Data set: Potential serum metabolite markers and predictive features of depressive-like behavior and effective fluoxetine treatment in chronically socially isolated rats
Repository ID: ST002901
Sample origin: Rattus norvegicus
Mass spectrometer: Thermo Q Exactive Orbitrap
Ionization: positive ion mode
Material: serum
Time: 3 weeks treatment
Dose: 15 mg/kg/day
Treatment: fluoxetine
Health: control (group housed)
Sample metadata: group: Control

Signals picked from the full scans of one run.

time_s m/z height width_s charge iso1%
1285 83.068 6.5e4 33 - -
1285 100.079 4.4e4 76 - -
1285 101.073 2.9e4 66 - -
1285 82.945 2.0e4 105 - -
1288 104.070 2.6e5 39 1 6
1288 114.091 2.6e5 16 - -
1288 135.003 1.3e5 118 - -
1288 355.154 7.3e4 26 - -
1288 117.102 2.5e4 122 - -
1288 151.031 2.2e4 333 - -
1288 184.144 1.9e4 75 - -
1291 141.113 2.5e5 33 - -
1294 60.056 2.9e5 29 - -
1298 84.057 3.5e5 26 - -
1298 97.039 6.9e4 812 - -
1298 83.066 5.4e4 26 - -
1298 270.977 2.9e4 85 - -
1298 150.091 2.2e4 343 - -
1301 118.086 1.3e6 62 - -
1301 130.159 5.1e5 56 - -
1301 70.065 1.5e5 115 - -
1301 123.083 3.8e4 23 - -
1301 75.055 2.4e4 569 - -
1301 132.987 1.9e4 115 - -
1304 123.055 7.6e5 201 - -
1304 144.982 6.0e5 36 - -
1308 234.927 2.0e4 30 - -
1311 114.066 4.2e5 36 - -
1311 232.112 6.2e4 610 - -
1311 80.948 5.9e4 135 - -
1321 107.967 4.9e4 89 - -
1321 163.133 2.1e4 372 - -
1321 224.065 2.1e4 122 - -
1321 166.097 1.8e4 56 - -
1324 189.171 2.3e4 16 - -
1327 174.135 5.0e5 16 1 6
1327 83.081 3.4e4 102 - -
1327 238.082 3.3e4 119 - -
1327 157.108 3.2e4 16 - -
1327 187.126 2.6e4 79 - -
1327 236.164 2.2e4 109 - -
1330 60.056 2.7e5 23 - -
1330 82.065 1.8e4 287 - -
1334 84.057 4.0e5 33 - -
1334 123.091 2.3e4 43 - -
1334 236.928 2.0e4 26 - -
1334 165.112 2.0e4 165 - -
1337 132.102 6.2e5 16 - -
1337 83.058 3.3e5 63 - -
1337 102.055 2.7e5 66 - -
1337 131.533 1.1e5 23 - -
1337 111.020 6.1e4 23 - -
1337 188.978 5.6e4 26 - -
1337 184.017 4.8e4 20 - -
1337 98.961 3.6e4 26 - -
1337 132.531 2.9e4 26 - -
1337 230.005 2.3e4 20 - -
1337 211.946 2.2e4 13 - -
1340 139.988 1.4e6 16 1 4
1340 184.985 1.0e6 20 1 5
1340 199.001 8.8e5 20 1 6
1340 181.014 7.6e5 23 1 6
1340 226.012 4.5e5 20 1 8
1340 182.022 1.0e5 23 - -
1340 143.981 7.9e4 20 - -
1340 140.995 6.7e4 20 - -
1340 202.994 4.6e4 23 - -
1340 215.983 3.9e4 23 - -
1340 157.974 3.4e4 26 - -
1340 143.958 3.3e4 23 - -
1340 112.018 2.4e4 20 - -
1340 255.972 2.4e4 23 - -
1340 142.991 2.2e4 20 - -
1340 142.983 1.8e4 20 - -
1344 320.217 1.7e5 20 1 14
1344 391.283 6.3e4 557 1 31
1344 156.990 5.1e4 23 - -
1344 238.115 3.2e4 386 - -
1344 77.070 2.9e4 752 - -
1344 166.999 2.5e4 23 - -
1344 167.106 2.1e4 26 - -
1344 133.086 2.1e4 290 - -
1344 112.039 2.1e4 115 - -
1344 217.979 2.1e4 16 - -
1344 61.041 1.9e4 30 - -
1344 242.925 1.8e4 85 - -
1347 61.040 1.3e6 178 - -
1347 118.086 1.3e6 30 - -
1347 105.042 8.1e5 46 - -
1347 90.091 7.4e5 168 - -
1347 125.015 5.5e5 275 - -
1347 130.086 3.3e5 99 - -
1347 141.113 3.0e5 79 - -
1347 69.045 1.2e5 311 - -
1347 189.073 6.1e4 159 - -
1347 146.060 5.1e4 451 - -
1347 190.071 2.4e4 303 - -
1347 116.080 2.0e4 402 - -
1350 88.076 1.1e6 415 - -
1350 64.016 8.4e5 43 - -
1350 130.159 5.3e5 36 - -
1350 60.056 3.5e5 63 - -
1350 88.112 1.7e5 324 - -
1350 394.300 2.8e4 142 - -
1350 195.087 2.2e4 73 - -
1350 106.086 2.0e4 66 - -
1350 172.058 2.0e4 200 - -
1350 108.057 1.8e4 404 - -
1354 83.068 6.6e4 36 - -
1360 199.999 3.7e4 17 - -
1360 251.159 2.4e4 33 - -
1363 185.983 7.3e4 20 - -
1363 140.985 2.6e4 40 - -
1370 83.052 7.5e4 33 - -
1370 83.040 4.1e4 53 - -
1370 372.940 3.6e4 33 - -
1370 123.082 3.5e4 30 - -
1370 198.032 3.2e4 26 - -
1370 196.991 2.9e4 23 - -
1370 141.954 2.3e4 33 - -
1370 250.972 2.3e4 43 - -
1370 191.962 2.1e4 43 - -
1370 127.966 2.0e4 23 - -
1370 155.969 1.9e4 23 - -
1373 138.995 1.2e6 30 1 4
1373 144.982 1.1e6 149 - -
1373 196.016 7.3e5 30 1 5
1373 110.020 5.1e5 26 - -
1373 180.989 4.6e5 30 1 7
1373 180.021 4.5e5 30 1 4
1373 141.958 3.8e5 30 - -
1373 169.977 3.0e5 30 - -
1373 155.973 2.9e5 30 - -
1373 195.005 2.8e5 30 1 6
1373 157.006 2.4e5 30 - -
1373 113.963 2.0e5 30 - -
1373 328.914 1.9e5 26 1 12
1373 152.995 1.9e5 26 - -
1373 238.027 1.4e5 30 - -
1373 213.982 9.9e4 36 - -
1373 342.930 9.4e4 26 - -
1373 183.985 9.1e4 30 - -
1373 216.006 8.8e4 33 - -
1373 137.000 8.5e4 30 - -
1373 331.914 6.7e4 26 - -
1373 287.888 5.0e4 20 - -
1373 194.021 4.9e4 30 - -
1373 129.958 4.1e4 30 - -
1373 194.037 4.1e4 30 - -
1373 110.521 4.0e4 13 - -
1373 243.017 3.5e4 40 - -
1373 223.961 3.4e4 26 - -
1373 326.919 3.2e4 17 - -
1373 199.975 3.1e4 30 - -
1373 215.979 2.8e4 46 - -
1373 355.875 2.8e4 20 - -
1373 178.026 2.7e4 26 - -
1373 139.995 2.7e4 30 - -
1373 301.903 2.5e4 26 - -
1373 167.982 2.1e4 30 - -
1377 111.984 1.0e5 30 - -
1377 83.070 7.0e4 13 - -
1377 83.080 3.2e4 76 - -
1377 151.015 2.1e4 23 - -
1377 139.963 2.0e4 36 - -
1377 496.338 1.8e4 50 - -
1380 74.060 4.3e5 13 - -
1380 97.968 7.6e4 30 - -
1380 222.016 7.2e4 26 - -
1380 110.522 4.0e4 13 - -
1380 89.506 3.8e4 23 - -
1380 109.022 3.0e4 33 - -
1380 153.978 2.2e4 23 - -
1380 89.059 2.0e4 256 - -
1380 155.987 1.8e4 23 - -
1380 369.890 1.8e4 17 - -
1383 118.086 1.3e6 73 - -
1383 224.011 1.0e6 30 1 8
1383 130.159 5.3e5 113 - -
1383 114.066 3.6e5 36 - -
1383 153.011 3.3e5 30 1 4
1383 201.990 2.2e5 40 - -
1383 124.089 2.2e5 389 - -
1383 137.987 1.8e5 30 - -
1383 128.950 1.7e5 30 - -
1383 209.946 1.3e5 36 - -
1383 238.111 8.1e4 311 - -
1383 179.014 6.8e4 30 - -
1383 172.956 6.5e4 36 - -
1383 155.990 6.0e4 30 - -
1383 402.901 4.4e4 50 - -
1383 197.010 3.8e4 26 - -
1383 182.991 3.7e4 26 - -
1383 184.989 3.5e4 23 - -
1383 130.533 3.4e4 23 - -
1383 312.942 3.0e4 33 - -
1383 183.982 2.9e4 26 - -
1383 318.886 2.2e4 30 - -
1383 134.060 2.1e4 155 - -
1383 96.960 2.0e4 30 - -
1383 174.953 1.8e4 26 - -
1387 61.029 2.3e5 185 - -
1387 111.091 5.4e4 215 - -
1387 132.003 2.2e4 152 - -
1387 205.041 2.0e4 96 - -
1387 238.118 2.0e4 119 - -
1387 191.154 1.9e4 30 - -
1387 241.001 1.9e4 23 - -
1393 75.092 9.7e4 23 - -
1393 83.041 3.3e4 23 - -
1400 234.927 2.6e4 99 - -
1403 90.055 4.8e5 17 - -
1403 84.057 3.8e5 36 - -
1403 70.065 1.1e5 162 - -
1403 371.314 7.3e4 518 - -
1403 145.049 2.3e4 30 - -
1403 123.091 2.0e4 66 - -
1407 74.060 4.5e5 70 - -
1407 60.056 3.0e5 30 - -
1407 250.177 5.4e4 235 - -
1416 142.122 4.8e4 208 - -
1416 195.087 2.1e4 40 - -
1420 74.096 1.6e6 23 - -
1420 172.133 2.1e4 366 - -
1426 114.091 2.4e5 23 - -
1430 114.066 3.8e5 33 - -
1430 216.922 2.5e4 142 - -
1433 105.042 9.1e5 129 - -
1433 90.091 6.5e5 60 - -
1433 132.102 5.7e5 33 - -
1433 83.058 4.8e5 36 - -
1433 90.055 4.6e5 36 - -
1433 60.056 3.4e5 53 - -
1433 286.237 2.3e4 112 - -
1433 152.107 2.2e4 139 - -
1433 167.007 1.9e4 50 - -
1436 239.097 5.1e4 214 - -
1440 198.112 2.0e4 33 - -
1440 149.059 1.9e4 96 - -
1443 64.016 9.1e5 73 - -
1443 127.012 1.8e5 162 - -
1443 123.080 4.5e4 736 - -
1443 83.080 3.9e4 46 - -
1443 174.081 2.2e4 244 - -
1443 208.133 2.2e4 306 - -
1443 149.023 2.2e4 254 - -
1443 304.175 2.0e4 66 - -
1450 123.055 7.3e5 122 - -
1450 84.057 3.9e5 40 - -
1450 114.066 3.4e5 33 - -
1450 190.979 2.4e5 33 - -
1450 124.039 2.0e5 567 - -
1450 192.976 1.5e5 33 - -
1450 135.003 1.2e5 225 - -
1450 194.975 8.4e4 33 - -
1450 206.991 3.5e4 30 - -
1450 158.154 3.4e4 146 - -
1450 238.082 2.7e4 89 - -
1450 172.058 2.0e4 116 - -
1450 259.089 1.8e4 60 - -
1453 204.995 7.0e4 27 - -
1453 208.990 2.5e4 33 - -
1453 392.286 2.2e4 205 - -
1453 252.078 2.0e4 99 - -
1466 112.039 1.9e4 155 - -
1470 118.086 1.2e6 43 - -
1470 84.057 4.1e5 23 - -
1470 130.086 3.2e5 66 - -
1470 79.029 2.1e5 99 - -
1470 133.063 2.1e4 79 - -
1470 89.059 1.9e4 83 - -
1473 61.040 1.3e6 23 - -
1476 60.056 2.7e5 36 - -
1479 64.016 7.8e5 26 - -
1479 496.338 2.0e4 155 - -
1483 60.045 2.8e5 132 - -
1483 102.055 2.7e5 93 - -
1486 83.080 4.1e4 36 - -
1489 140.961 2.4e4 50 - -
1493 115.054 2.4e4 83 - -
1493 202.107 1.9e4 122 - -
1499 130.159 4.7e5 40 - -
1499 88.039 3.1e5 247 - -
1499 196.004 1.2e5 50 - -
1499 153.993 8.4e4 50 - -
1499 83.067 6.9e4 20 - -
1499 132.987 2.0e4 159 - -
1502 83.069 6.2e4 46 - -
1502 223.014 4.1e4 43 - -
1512 60.045 2.6e5 27 - -
1512 195.020 1.9e4 46 - -
1516 138.995 1.1e6 13 - -
1516 224.011 9.1e5 13 - -
1516 110.020 8.4e5 13 - -
1516 139.988 6.1e5 13 - -
1516 181.988 4.7e5 46 - -
1516 196.016 4.3e5 13 - -
1516 180.022 3.8e5 13 - -
1516 180.989 3.8e5 13 - -
1516 181.014 3.4e5 13 - -
1516 141.958 3.1e5 13 - -
1516 141.113 2.5e5 23 - -
1516 141.983 2.3e5 13 - -
1516 169.977 2.2e5 13 - -
1516 226.012 2.1e5 13 - -
1516 153.011 2.1e5 13 - -
1516 157.006 1.8e5 13 - -
1516 186.981 1.8e5 13 - -
1516 155.974 1.7e5 13 - -
1516 195.005 1.6e5 13 - -
1516 137.987 1.5e5 13 - -
1516 200.996 1.3e5 17 - -
1516 152.995 1.3e5 13 - -
1516 128.951 1.2e5 13 - -
1516 331.914 1.1e5 13 - -
1516 238.027 1.0e5 13 - -
1516 113.963 1.0e5 16 - -
1516 137.998 9.1e4 40 - -
1516 228.007 7.6e4 13 - -
1516 213.983 7.4e4 13 - -
1516 183.985 6.5e4 20 - -
1516 103.955 6.2e4 13 - -
1516 354.931 5.0e4 20 - -
1516 109.521 4.0e4 36 - -
1516 178.990 2.4e4 50 - -
1519 64.016 8.2e5 33 - -
1519 84.081 7.9e5 73 - -
1519 84.057 4.8e5 40 - -
1519 90.055 3.9e5 40 - -
1519 114.066 2.8e5 23 - -
1519 102.055 2.3e5 102 - -
1519 83.040 4.3e4 46 - -
1522 88.039 3.4e5 92 - -
1526 118.086 1.2e6 102 - -
1526 60.056 2.9e5 36 - -
1526 158.096 6.1e4 165 - -
1526 226.164 3.0e4 175 - -
1526 116.080 2.0e4 36 - -
1529 105.042 8.9e5 69 - -
1529 130.159 5.3e5 20 - -
1529 130.086 3.2e5 56 - -
1529 114.091 2.7e5 173 - -
1529 100.072 2.8e4 69 - -
1529 133.063 2.4e4 40 - -
1529 238.082 2.2e4 92 - -
1529 127.050 2.0e4 292 - -
1529 123.091 1.8e4 166 - -
1532 60.045 2.6e5 86 - -
1532 141.113 2.3e5 23 - -
1532 83.052 6.5e4 79 - -
1532 115.054 1.9e4 26 - -
1536 110.020 2.2e5 13 - -
1536 72.081 2.1e5 99 - -
1536 222.016 2.5e4 20 - -
1536 83.046 2.0e4 53 - -
1539 74.096 1.6e6 26 - -
1539 84.057 4.9e5 33 - -
1539 174.081 1.8e4 116 - -
1545 81.042 4.7e4 23 - -
1545 84.061 2.3e4 56 - -
1545 95.057 1.8e4 23 - -
1549 83.068 8.6e4 26 - -
1552 83.052 8.5e4 50 - -
1565 130.159 5.0e5 53 - -
1565 84.057 5.0e5 13 - -
1565 141.113 2.4e5 33 - -
1565 66.034 1.0e5 23 - -
1565 83.068 7.7e4 16 - -
1565 83.080 4.6e4 66 - -
1565 83.070 4.4e4 36 - -
1565 96.057 2.3e4 86 - -
1565 208.133 1.9e4 110 - -
1569 127.012 1.2e5 73 - -
1569 70.065 7.9e4 301 - -
1575 83.052 7.0e4 43 - -
1578 105.042 7.4e5 10 - -
1578 67.042 1.8e5 66 - -
1578 133.063 3.1e4 26 - -
1578 128.143 1.8e4 150 - -
1582 106.052 4.7e4 125 - -
1585 132.102 5.6e5 13 - -
1592 74.060 2.9e5 77 - -
1598 130.159 3.7e5 47 - -
1598 133.063 2.4e4 17 - -
1602 74.096 1.5e6 47 - -
1602 123.085 1.4e6 77 - -
1602 88.075 8.5e5 33 - -
1602 200.996 2.0e4 20 - -
1605 118.086 9.6e5 17 - -
1608 84.057 4.9e5 40 - -
1608 83.069 5.4e4 17 - -
1615 60.056 2.2e5 83 - -
1618 82.048 3.1e5 17 - -
1618 66.034 1.2e5 46 - -
1618 83.068 7.0e4 43 - -
1622 105.042 8.3e5 20 - -
1622 84.081 5.8e5 77 - -
1622 130.086 3.7e5 23 - -
1622 79.029 3.5e5 441 - -
1622 83.080 6.6e4 30 - -
